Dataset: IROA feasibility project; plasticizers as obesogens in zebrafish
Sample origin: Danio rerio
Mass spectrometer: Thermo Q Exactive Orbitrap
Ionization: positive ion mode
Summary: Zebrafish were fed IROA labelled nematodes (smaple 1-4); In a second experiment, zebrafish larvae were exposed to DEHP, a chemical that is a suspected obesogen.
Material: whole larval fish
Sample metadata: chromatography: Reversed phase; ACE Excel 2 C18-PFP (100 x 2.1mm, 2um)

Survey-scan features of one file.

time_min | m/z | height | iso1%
10.72 | 199.180 | 1.1e5 | 11
10.72 | 327.141 | 6.8e4 | 15
10.73 | 381.188 | 5.7e4 | 17
10.75 | 82.022 | 1.8e5 | -
10.75 | 89.507 | 1.6e5 | -
10.75 | 83.517 | 6.5e4 | -
10.75 | 99.014 | 4.5e4 | -
10.75 | 102.007 | 8.8e4 | -
10.75 | 558.418 | 8.6e4 | 32
10.75 | 201.148 | 5.9e4 | -
10.75 | 83.037 | 4.8e4 | -
10.77 | 227.164 | 6.7e4 | 14
10.77 | 90.503 | 6.5e4 | -
10.77 | 90.550 | 4.9e4 | -
10.77 | 243.158 | 4.8e4 | -
10.77 | 90.506 | 6.5e4 | -
10.77 | 83.517 | 6.3e4 | -
10.78 | 311.146 | 1.0e5 | 15
10.79 | 88.023 | 1.7e5 | -
10.79 | 151.112 | 6.9e4 | -
10.80 | 113.017 | 4.6e4 | -
10.80 | 102.008 | 8.5e4 | -
10.80 | 109.065 | 4.5e4 | -
10.81 | 327.141 | 1.9e5 | 14
10.81 | 211.133 | 4.6e4 | -
10.81 | 89.507 | 1.5e5 | -
10.82 | 83.517 | 6.8e4 | -
10.82 | 88.023 | 1.7e5 | -
10.83 | 99.014 | 5.0e4 | -
10.83 | 365.192 | 4.8e4 | -
10.83 | 339.140 | 1.2e5 | 20
10.83 | 73.532 | 6.2e4 | -
10.84 | 89.507 | 1.4e5 | -
10.84 | 102.007 | 8.0e4 | -
10.85 | 131.533 | 4.6e4 | -
10.85 | 99.014 | 5.3e4 | -
10.86 | 83.517 | 5.6e4 | -
10.87 | 90.506 | 6.1e4 | -
10.88 | 261.085 | 1.5e5 | -
10.88 | 317.148 | 2.8e5 | 18
10.88 | 88.023 | 2.1e5 | -
10.88 | 127.056 | 1.8e5 | -
10.88 | 311.128 | 1.5e5 | -
10.88 | 147.570 | 1.2e5 | -
10.88 | 148.550 | 2.4e5 | -
10.88 | 169.063 | 2.4e5 | 17
10.88 | 199.108 | 1.8e5 | 13
10.88 | 215.578 | 1.8e5 | 24
10.88 | 352.154 | 8.6e4 | -
10.88 | 187.126 | 8.3e4 | -
10.88 | 296.090 | 5.8e4 | -
10.88 | 123.117 | 4.5e4 | -
10.88 | 198.074 | 4.5e4 | -
10.89 | 124.052 | 3.4e5 | -
10.89 | 507.266 | 2.5e5 | 26
10.89 | 115.047 | 2.3e5 | -
10.89 | 136.062 | 2.3e5 | -
10.89 | 276.118 | 2.2e5 | -
10.89 | 106.041 | 1.5e5 | -
10.89 | 255.065 | 1.4e5 | 12
10.89 | 157.554 | 8.8e4 | -
10.89 | 131.084 | 8.7e4 | -
10.89 | 127.571 | 8.3e4 | -
10.89 | 193.583 | 7.7e4 | -
10.89 | 529.247 | 7.5e4 | 29
10.89 | 501.245 | 5.8e4 | 35
10.89 | 83.517 | 5.2e4 | -
10.89 | 133.099 | 4.5e4 | -
10.89 | 118.566 | 4.2e4 | -
10.89 | 88.076 | 1.8e5 | -
10.89 | 90.507 | 6.2e4 | -
10.89 | 134.541 | 6.1e4 | -
10.89 | 171.589 | 5.5e4 | -
10.89 | 277.211 | 4.6e4 | -
10.89 | 89.507 | 1.4e5 | -
10.89 | 334.184 | 7.3e4 | 29
10.90 | 467.093 | 6.6e4 | -
10.90 | 73.532 | 5.6e4 | -
10.90 | 223.169 | 4.4e4 | -
10.90 | 102.061 | 7.9e4 | -
10.91 | 369.187 | 1.1e5 | 24
10.91 | 171.138 | 5.3e4 | -
10.92 | 89.507 | 1.3e5 | -
10.92 | 82.022 | 1.6e5 | -
10.92 | 102.007 | 8.1e4 | -
10.92 | 227.128 | 4.2e4 | -
10.93 | 261.109 | 1.6e5 | 17
10.93 | 73.532 | 6.6e4 | -
10.93 | 163.075 | 6.3e4 | -
10.93 | 90.548 | 6.1e4 | -
10.94 | 239.127 | 5.5e4 | -
10.95 | 99.014 | 4.7e4 | -
10.96 | 205.614 | 2.9e5 | 21
10.96 | 353.228 | 2.6e5 | 20
10.96 | 226.127 | 1.4e5 | 28
10.96 | 163.111 | 6.8e4 | -
10.96 | 348.275 | 4.8e4 | 19
10.96 | 293.136 | 4.4e4 | -
10.97 | 313.236 | 2.4e5 | 19
10.97 | 268.225 | 2.1e5 | 16
